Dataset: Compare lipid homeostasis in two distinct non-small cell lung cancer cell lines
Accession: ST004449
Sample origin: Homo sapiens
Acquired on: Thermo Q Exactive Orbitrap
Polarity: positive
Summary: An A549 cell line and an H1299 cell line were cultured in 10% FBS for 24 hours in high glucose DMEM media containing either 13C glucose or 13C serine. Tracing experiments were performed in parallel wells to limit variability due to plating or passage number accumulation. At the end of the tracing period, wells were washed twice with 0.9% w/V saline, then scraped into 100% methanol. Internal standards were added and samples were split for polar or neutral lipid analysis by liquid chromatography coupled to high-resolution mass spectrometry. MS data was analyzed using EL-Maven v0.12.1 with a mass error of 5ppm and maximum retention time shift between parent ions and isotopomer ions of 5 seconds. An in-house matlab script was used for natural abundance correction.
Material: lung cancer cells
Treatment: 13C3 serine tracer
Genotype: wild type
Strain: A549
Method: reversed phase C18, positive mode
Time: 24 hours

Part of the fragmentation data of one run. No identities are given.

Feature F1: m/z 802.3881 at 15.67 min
71.0856,"100"
88.9928,"57"
95.0852,"85"
98.0498,"61"
106.0305,"65"
138.9556,"66"

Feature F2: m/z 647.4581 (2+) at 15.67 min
57.0700,"21"
62.9046,"5"
67.8731,"5"
77.7866,"5"
77.8791,"5"
86.1922,"6"
89.0526,"5"
107.8848,"5"
144.6899,"6"
147.1163,"15"
171.4045,"8"
266.0673,"6"
266.6393,"6"
291.1142,"16"
347.1743,"28"
438.0526,"6"
441.2901,"21"
647.4542,"100"

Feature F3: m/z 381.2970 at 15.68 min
62.0499,"14"
62.9820,"16"
74.9069,"17"
80.1164,"17"
253.0758,"19"
381.2933,"100"

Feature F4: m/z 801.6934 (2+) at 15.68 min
57.0700,"33"
60.6762,"24"
65.7994,"28"
112.8743,"30"
121.4698,"31"
132.9708,"28"
133.6590,"33"
145.6788,"33"
147.2203,"30"
174.4784,"33"
272.0221,"31"
294.1371,"32"
633.0881,"34"
795.2065,"41"
801.6865,"100"

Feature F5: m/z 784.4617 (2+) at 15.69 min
107.6178,"79"
113.4293,"61"
184.0735,"100"
184.4618,"63"
200.6550,"67"
215.2233,"73"
216.5682,"75"
505.3871,"76"

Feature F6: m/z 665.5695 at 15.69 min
91.9914,"35"
99.1331,"15"
100.1117,"100"
280.8072,"18"
303.2065,"19"
365.8531,"18"
381.3825,"68"
383.3983,"73"
518.6337,"22"
568.7455,"23"
647.6398,"35"

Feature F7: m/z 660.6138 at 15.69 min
85.8790,"3"
91.9978,"9"
153.0034,"19"
155.0184,"25"
171.0136,"100"
264.2609,"9"
292.2902,"6"
391.3059,"36"
479.1299,"5"
625.5934,"5"
643.5871,"20"

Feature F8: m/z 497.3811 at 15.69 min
61.9988,"41"
91.9923,"46"
163.7975,"48"
271.9821,"52"
447.1914,"47"
460.3329,"50"
497.3866,"100"

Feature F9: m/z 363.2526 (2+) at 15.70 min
57.0700,"95"
60.3681,"2"
61.8511,"1"
80.4334,"2"
99.1166,"4"
104.9920,"4"
110.8924,"2"
126.3338,"1"
131.0524,"2"
139.3286,"1"
140.6926,"1"
149.0230,"100"
167.0329,"2"
189.7348,"2"
229.8993,"2"
355.8383,"2"

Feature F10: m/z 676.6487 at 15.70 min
91.9912,"12"
93.0715,"9"
112.1103,"8"
162.8982,"8"
229.2487,"9"
236.2871,"9"
278.7281,"10"
392.9984,"9"
639.2800,"10"
639.7898,"9"
676.6467,"100"

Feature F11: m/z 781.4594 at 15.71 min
57.0700,"55"
69.0696,"43"
71.0855,"100"
79.9714,"30"
81.0697,"95"
83.0856,"57"
85.1009,"58"
91.9915,"66"
95.0852,"94"
97.1011,"74"
109.1005,"52"
111.1170,"42"
194.9434,"34"
272.1505,"36"
340.0033,"86"

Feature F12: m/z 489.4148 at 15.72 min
51.1609,"65"
60.2017,"82"
63.3866,"72"
69.4418,"76"
98.7970,"75"
130.1534,"100"
133.7195,"82"
190.2742,"87"
227.7059,"92"
394.8749,"91"

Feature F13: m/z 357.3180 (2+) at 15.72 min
61.0104,"6"
75.0259,"4"
77.0052,"15"
79.0208,"6"
86.0654,"3"
88.4357,"3"
93.0367,"4"
95.0157,"100"
105.0364,"8"
108.2427,"3"
113.0263,"5"
117.0727,"5"
123.0419,"3"
131.0887,"4"
138.8324,"3"
209.0783,"4"
220.6601,"3"
272.0576,"3"

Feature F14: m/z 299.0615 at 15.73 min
54.9070,"5"
71.8996,"5"
73.0467,"10"
79.9262,"5"
91.0570,"12"
121.0574,"5"
135.0025,"12"
219.9557,"5"
267.0158,"9"
268.9960,"16"
278.0109,"6"
283.0482,"40"
285.0278,"100"
299.0601,"33"

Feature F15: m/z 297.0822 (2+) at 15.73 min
73.0468,"2"
91.0573,"3"
225.0424,"3"
265.0183,"2"
266.9984,"3"
281.0502,"11"
283.0297,"19"
299.0609,"100"

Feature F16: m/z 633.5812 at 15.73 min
57.0701,"69"
65.9765,"38"
69.0699,"92"
71.0853,"63"
79.9791,"48"
81.0699,"78"
83.0854,"74"
88.8625,"49"
91.9920,"100"
95.0855,"69"
97.1009,"68"
100.9958,"45"
109.1008,"81"
383.1699,"50"
561.1569,"59"
572.1068,"49"
633.5723,"86"

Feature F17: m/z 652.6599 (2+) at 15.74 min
54.9921,"13"
56.4663,"12"
57.0700,"17"
60.0445,"22"
75.1845,"13"
80.0164,"12"
81.4382,"14"
95.0854,"24"
95.1476,"15"
117.9961,"13"
266.2808,"45"
284.2933,"61"
314.1526,"15"
342.8798,"15"
368.3879,"45"
400.3448,"19"
633.6016,"18"
634.6469,"100"

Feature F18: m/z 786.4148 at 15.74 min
64.0794,"18"
89.0319,"17"
115.1249,"19"
131.1440,"17"
158.8542,"21"
184.0733,"100"
372.1924,"23"
433.2336,"23"
482.7400,"26"

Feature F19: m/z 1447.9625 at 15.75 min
103.1219,"9"
135.1165,"13"
176.9920,"19"
250.2215,"10"
256.9580,"15"
272.7737,"11"
274.9683,"100"
556.0915,"12"
573.4832,"32"
575.4977,"19"
599.5035,"11"
601.5129,"28"
929.2982,"11"
1086.1178,"11"

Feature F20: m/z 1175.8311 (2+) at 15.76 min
167.0548,"14"
223.0625,"12"
225.0423,"36"
239.0942,"14"
266.9984,"11"
285.0092,"89"
286.0093,"18"
299.0609,"83"
300.0616,"21"
301.0583,"11"
355.0692,"100"
356.0696,"44"
357.0659,"15"
359.0272,"93"
360.0272,"31"
361.0273,"11"
371.1003,"10"
429.0881,"19"

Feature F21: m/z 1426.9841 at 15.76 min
109.1010,"60"
135.1164,"50"
144.0515,"54"
151.8404,"54"
277.0302,"54"
297.1005,"57"
417.3458,"59"
505.2240,"63"
573.4910,"87"
601.5206,"100"
602.5248,"100"

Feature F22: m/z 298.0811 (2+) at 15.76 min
73.0468,"2"
91.0573,"2"
226.0434,"2"
266.0206,"1"
267.9989,"3"
282.0508,"9"
283.0280,"2"
284.0300,"17"
300.0615,"100"

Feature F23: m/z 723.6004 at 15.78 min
50.9264,"7"
67.9059,"9"
204.7739,"11"
315.9807,"10"
723.5988,"100"

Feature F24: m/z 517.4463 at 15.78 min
70.9073,"80"
105.7503,"87"
208.5009,"100"
371.7232,"93"

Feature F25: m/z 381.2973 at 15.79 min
109.1010,"22"
116.0258,"20"
183.0563,"17"
229.0020,"17"
346.7903,"17"
381.2931,"100"

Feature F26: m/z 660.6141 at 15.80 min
62.9666,"4"
106.9809,"4"
137.0078,"4"
153.0029,"15"
155.0184,"26"
171.0135,"100"
183.2146,"4"
264.2588,"4"
358.7006,"4"
389.2884,"4"
391.3050,"33"
643.5894,"24"

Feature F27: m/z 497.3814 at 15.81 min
53.8218,"33"
65.5356,"27"
82.7608,"29"
84.4250,"31"
100.1732,"34"
101.1851,"30"
103.0555,"27"
131.4898,"30"
133.4456,"32"
160.0842,"28"
497.3778,"100"

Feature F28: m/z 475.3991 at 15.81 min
53.8965,"13"
64.9777,"31"
70.0788,"16"
105.1341,"17"
130.0993,"18"
152.1642,"18"
171.0136,"100"
202.0610,"22"
357.2478,"23"

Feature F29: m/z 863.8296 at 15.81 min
67.0538,"51"
81.0697,"56"
83.0852,"52"
100.0334,"75"
137.1817,"65"
452.8038,"61"
589.6429,"66"
590.5509,"100"

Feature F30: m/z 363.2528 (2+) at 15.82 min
55.1005,"1"
57.0700,"94"
59.2411,"1"
60.3948,"1"
63.2670,"1"
63.2986,"1"
75.9526,"2"
88.9212,"2"
91.9923,"3"
99.1166,"4"
104.9923,"4"
106.9969,"1"
149.0231,"100"
167.0342,"2"
269.7217,"1"
302.3485,"2"
339.8658,"1"

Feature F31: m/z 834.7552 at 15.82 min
67.0539,"42"
69.0697,"37"
81.0699,"100"
83.0856,"50"
91.9912,"53"
109.1009,"42"
121.1010,"52"
189.8520,"33"
214.8301,"34"
356.2711,"35"

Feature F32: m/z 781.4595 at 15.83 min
57.0701,"95"
71.0854,"100"
74.9739,"65"
81.0699,"75"
85.9977,"71"
88.9037,"62"
121.0066,"74"
123.1165,"75"
130.1456,"73"
156.1940,"68"
276.1775,"80"
356.1017,"85"
492.2395,"89"

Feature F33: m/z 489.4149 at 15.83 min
75.1103,"49"
88.0562,"45"
110.0324,"47"
185.0295,"68"
222.0103,"49"
371.1621,"100"
409.0720,"60"

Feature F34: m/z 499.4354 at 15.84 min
88.9656,"1"
137.0084,"2"
153.0028,"17"
155.0187,"20"
170.1305,"2"
171.0137,"100"
221.1018,"3"
223.1176,"7"
239.1121,"15"
307.7991,"2"
391.3069,"9"
407.3003,"2"
475.3979,"9"

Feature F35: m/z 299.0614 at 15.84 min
73.0467,"8"
91.0574,"5"
103.0911,"5"
113.8962,"6"
135.0025,"9"
227.0381,"7"
267.0163,"7"
268.9958,"17"
271.9334,"5"
283.0475,"40"
285.0271,"100"
299.0620,"29"

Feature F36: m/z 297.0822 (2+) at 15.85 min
73.0467,"2"
91.0572,"3"
225.0426,"3"
265.0194,"1"
266.9985,"4"
281.0504,"10"
283.0298,"20"
299.0609,"100"

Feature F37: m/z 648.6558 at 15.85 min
94.8863,"3"
204.7770,"4"
253.2710,"13"
265.2723,"6"
266.2747,"100"
267.2880,"4"
280.2908,"13"
284.2854,"10"

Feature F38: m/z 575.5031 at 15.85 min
55.0544,"61"
57.0293,"33"
67.0175,"34"
67.0537,"38"
69.0698,"76"
81.0697,"84"
83.0855,"46"
85.9082,"31"
95.0853,"100"
97.1010,"52"
109.1011,"40"
135.1162,"45"
139.8813,"32"
575.4981,"91"

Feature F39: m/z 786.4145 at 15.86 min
56.9675,"19"
74.0040,"18"
102.9466,"22"
122.9637,"20"
123.8715,"20"
184.0730,"100"
359.2090,"24"
425.0082,"29"

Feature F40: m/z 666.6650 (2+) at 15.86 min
83.0853,"5"
91.9913,"9"
100.1117,"8"
161.1330,"5"
211.0277,"5"
253.2710,"9"
264.2679,"5"
265.2720,"8"
266.2747,"100"
266.3369,"6"
280.2900,"11"
284.2843,"13"
320.4909,"5"
329.8155,"5"
369.3508,"17"
382.3853,"8"
458.2796,"5"
648.6444,"6"

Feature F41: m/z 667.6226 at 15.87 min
100.1121,"4"
105.0696,"7"
110.1144,"4"
153.0030,"12"
155.0186,"29"
171.0137,"100"
266.2757,"20"
267.2787,"13"
358.2161,"4"
370.3532,"5"
383.2674,"4"
386.3415,"12"
390.1579,"4"
391.3044,"16"
433.0093,"4"
455.5331,"5"
505.7183,"6"
643.5891,"5"

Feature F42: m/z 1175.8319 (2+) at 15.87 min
167.0550,"12"
223.0632,"12"
225.0423,"30"
268.9772,"14"
285.0089,"94"
286.0087,"17"
287.0076,"9"
299.0609,"85"
300.0617,"22"
301.0594,"9"
344.9756,"9"
355.0686,"99"
356.0687,"32"
357.0687,"18"
359.0274,"100"
360.0274,"28"
361.0248,"10"
429.0865,"13"

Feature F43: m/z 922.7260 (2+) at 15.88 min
68.1020,"2"
70.6684,"2"
86.0962,"8"
103.2343,"2"
124.9997,"4"
127.0916,"3"
167.4513,"3"
184.0730,"100"
202.3340,"3"
206.8625,"2"
225.0402,"3"
239.0944,"4"
284.6305,"3"
293.8127,"2"
698.7682,"3"
737.6466,"3"
831.1454,"3"

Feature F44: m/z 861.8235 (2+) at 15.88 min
69.0698,"31"
71.0856,"31"
81.0696,"54"
83.0855,"53"
88.7636,"32"
121.1074,"30"
178.4072,"30"
184.0727,"38"
192.3137,"37"
248.4600,"34"
272.6191,"32"
339.8483,"36"
409.7550,"32"
532.7548,"35"
545.5671,"34"
562.5374,"100"
580.5276,"52"
588.5519,"69"

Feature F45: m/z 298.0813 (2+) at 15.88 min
73.0468,"1"
91.0573,"2"
226.0435,"2"
266.0200,"2"
267.9979,"4"
282.0507,"11"
283.0297,"1"
284.0299,"19"
300.0615,"100"

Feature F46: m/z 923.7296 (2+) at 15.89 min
65.9351,"3"
86.0963,"6"
91.0937,"3"
114.2686,"3"
124.9990,"4"
160.0864,"3"
169.4879,"3"
184.0729,"100"
185.0759,"8"
199.3888,"3"
218.0517,"3"
272.5032,"3"
275.7847,"4"
355.0472,"3"
482.4173,"3"
602.9999,"4"
658.1782,"3"
856.2503,"4"

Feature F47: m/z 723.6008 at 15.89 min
50.9141,"9"
58.8956,"8"
60.0557,"11"
85.0188,"10"
85.8899,"9"
125.1360,"9"
358.3068,"11"
422.3549,"14"
709.4958,"13"
723.5972,"100"

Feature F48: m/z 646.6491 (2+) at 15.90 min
53.5670,"4"
53.7823,"5"
61.7000,"5"
62.6068,"5"
82.0648,"5"
125.6769,"6"
222.5459,"6"
233.5647,"6"
241.9409,"8"
250.2508,"11"
252.2685,"9"
264.2680,"100"
282.2787,"18"
524.1163,"7"

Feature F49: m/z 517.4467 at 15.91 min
80.0579,"74"
146.1467,"80"
171.0138,"100"
184.8669,"75"
408.1660,"80"

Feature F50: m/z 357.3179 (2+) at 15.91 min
61.0105,"7"
75.0262,"3"
77.0053,"12"
79.0209,"7"
80.9476,"3"
93.0363,"4"
95.0157,"100"
105.0363,"5"
113.0263,"4"
117.0727,"6"
131.0882,"4"
175.4624,"3"
209.0777,"7"
269.9569,"3"
286.0541,"3"
316.7692,"3"
347.3898,"3"
347.4348,"3"

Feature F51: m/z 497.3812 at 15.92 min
67.0662,"25"
137.8656,"32"
149.8550,"29"
477.0298,"41"
497.3793,"100"

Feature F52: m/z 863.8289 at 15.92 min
69.0699,"50"
81.0701,"53"
83.0852,"64"
87.9070,"48"
91.9913,"77"
95.0857,"100"
97.1010,"60"
109.1010,"75"
143.8948,"45"
215.8146,"48"
276.0801,"49"
403.4725,"47"
485.0302,"44"
525.6793,"48"
564.5466,"70"
578.5161,"47"
580.5284,"92"
590.5630,"59"

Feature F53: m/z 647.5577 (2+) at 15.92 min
73.2170,"13"
77.3849,"17"
87.0709,"18"
174.4977,"15"
174.7591,"17"
182.6387,"16"
182.8797,"16"
246.6642,"18"
264.2680,"62"
265.2714,"100"
273.9948,"16"
283.2803,"23"
647.5576,"75"

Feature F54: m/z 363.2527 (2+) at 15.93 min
56.0948,"1"
57.0700,"93"
75.5647,"1"
81.5975,"1"
84.4759,"1"
99.1164,"3"
103.7797,"2"
104.9923,"3"
125.7331,"1"
149.0231,"100"
149.0972,"2"
157.4284,"1"
164.6938,"1"
166.4232,"1"
203.5035,"2"
212.1274,"2"
220.3638,"1"
272.4451,"2"

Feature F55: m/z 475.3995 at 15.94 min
55.0142,"36"
64.9775,"70"
76.1091,"34"
89.9681,"35"
153.0037,"41"
171.0134,"100"
239.1144,"46"

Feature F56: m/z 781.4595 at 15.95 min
70.8870,"54"
71.0855,"62"
91.9910,"71"
95.0851,"100"
432.2650,"55"

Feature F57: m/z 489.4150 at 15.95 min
91.9921,"100"
171.0882,"49"
174.0775,"52"
214.0767,"60"
216.2470,"50"
224.2190,"57"
268.7375,"55"
291.2696,"46"

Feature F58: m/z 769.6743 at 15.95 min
89.0277,"20"
130.8550,"26"
136.0442,"22"
213.0067,"25"
214.9855,"46"
229.0008,"100"
231.0190,"28"
247.0109,"36"
769.6627,"31"

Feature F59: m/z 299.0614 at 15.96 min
62.9816,"9"
73.0468,"7"
89.0854,"7"
91.0571,"16"
111.0628,"7"
135.0024,"13"
207.8140,"7"
225.8688,"7"
227.0395,"8"
254.7169,"9"
267.0202,"10"
268.9963,"23"
281.0526,"11"
283.0487,"57"
285.0277,"100"
299.0622,"33"

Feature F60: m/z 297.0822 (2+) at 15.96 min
73.0467,"2"
91.0573,"3"
225.0424,"3"
265.0191,"2"
266.9985,"3"
281.0502,"10"
283.0298,"20"
299.0609,"100"

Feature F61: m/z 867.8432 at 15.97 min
91.0476,"45"
128.9298,"54"
525.9627,"63"
568.5594,"100"
594.5694,"69"
605.2533,"61"
834.7725,"58"

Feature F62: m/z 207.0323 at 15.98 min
60.0557,"100"
64.9773,"35"
74.0723,"31"
81.0694,"33"
91.9985,"35"
107.0854,"38"
121.1008,"36"
207.0316,"54"

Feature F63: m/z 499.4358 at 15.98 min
52.0252,"1"
91.9976,"2"
153.0031,"19"
155.0186,"16"
171.0135,"100"
214.7966,"2"
221.1020,"5"
223.1175,"7"
238.9366,"2"
239.1123,"19"
311.2857,"2"
316.2194,"2"
388.1765,"2"
391.3036,"10"
448.8856,"2"
475.3990,"11"
476.9378,"2"

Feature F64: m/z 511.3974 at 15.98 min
51.9636,"79"
84.0729,"86"
121.8503,"86"
299.3729,"94"
484.9998,"100"

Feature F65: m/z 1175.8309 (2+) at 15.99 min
167.0549,"13"
223.0632,"13"
225.0426,"30"
239.0944,"11"
268.9777,"10"
285.0088,"83"
286.0103,"18"
287.0059,"9"
299.0607,"76"
300.0616,"23"
355.0688,"100"
356.0700,"27"
357.0682,"14"
359.0273,"84"
360.0276,"31"
361.0246,"16"
371.1002,"10"
429.0867,"14"

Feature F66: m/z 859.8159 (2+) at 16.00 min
69.0699,"56"
69.8741,"44"
81.0697,"39"
83.0855,"49"
89.0035,"37"
95.0855,"98"
97.1011,"50"
97.6618,"39"
103.1993,"37"
118.2895,"41"
173.1169,"38"
389.9205,"39"
456.6124,"39"
472.3403,"49"
560.5322,"61"
580.5306,"88"
586.5436,"100"
697.9354,"43"

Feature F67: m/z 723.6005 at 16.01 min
51.4715,"6"
53.8427,"9"
56.7412,"7"
79.7139,"8"
82.3007,"8"
95.8213,"8"
99.5394,"9"
108.0094,"8"
115.4364,"9"
202.5711,"10"
488.7201,"12"
723.5993,"100"

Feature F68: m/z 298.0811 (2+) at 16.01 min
73.0466,"1"
91.0572,"2"
226.0428,"1"
266.0187,"1"
267.9978,"4"
282.0508,"10"
283.0293,"2"
284.0300,"18"
300.0615,"100"

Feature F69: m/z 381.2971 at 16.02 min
76.9874,"17"
79.8692,"17"
91.9914,"38"
108.9749,"18"
130.9088,"20"
247.7609,"18"
271.7029,"20"
272.8201,"17"
381.2929,"100"

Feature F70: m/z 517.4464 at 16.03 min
56.9324,"67"
88.9092,"85"
312.1357,"94"
321.2932,"85"
389.2403,"100"
509.0880,"89"

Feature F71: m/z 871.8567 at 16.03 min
86.9684,"65"
95.0856,"69"
183.9397,"71"
184.0738,"86"
213.1396,"76"
258.1753,"75"
460.7686,"79"
590.5635,"100"

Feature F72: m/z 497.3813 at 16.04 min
214.8940,"24"
266.7134,"23"
279.2378,"23"
317.0791,"28"
404.0297,"26"
497.3771,"100"

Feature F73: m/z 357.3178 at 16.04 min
55.0545,"2"
57.0699,"3"
61.0103,"7"
75.0259,"3"
77.0053,"20"
77.0094,"4"
79.0208,"7"
93.0365,"6"
95.0157,"100"
105.0364,"8"
111.0442,"2"
113.0266,"4"
117.0731,"6"
121.0467,"2"
121.1014,"3"
123.0414,"3"
131.0882,"7"
209.0789,"5"

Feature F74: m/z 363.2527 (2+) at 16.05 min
52.2341,"1"
57.0700,"92"
57.3154,"1"
91.9976,"2"
97.0339,"2"
99.1167,"2"
104.9922,"4"
112.3751,"2"
121.0927,"2"
129.7912,"2"
149.0231,"100"
247.1237,"2"
281.3475,"1"
325.8059,"2"
330.1354,"2"
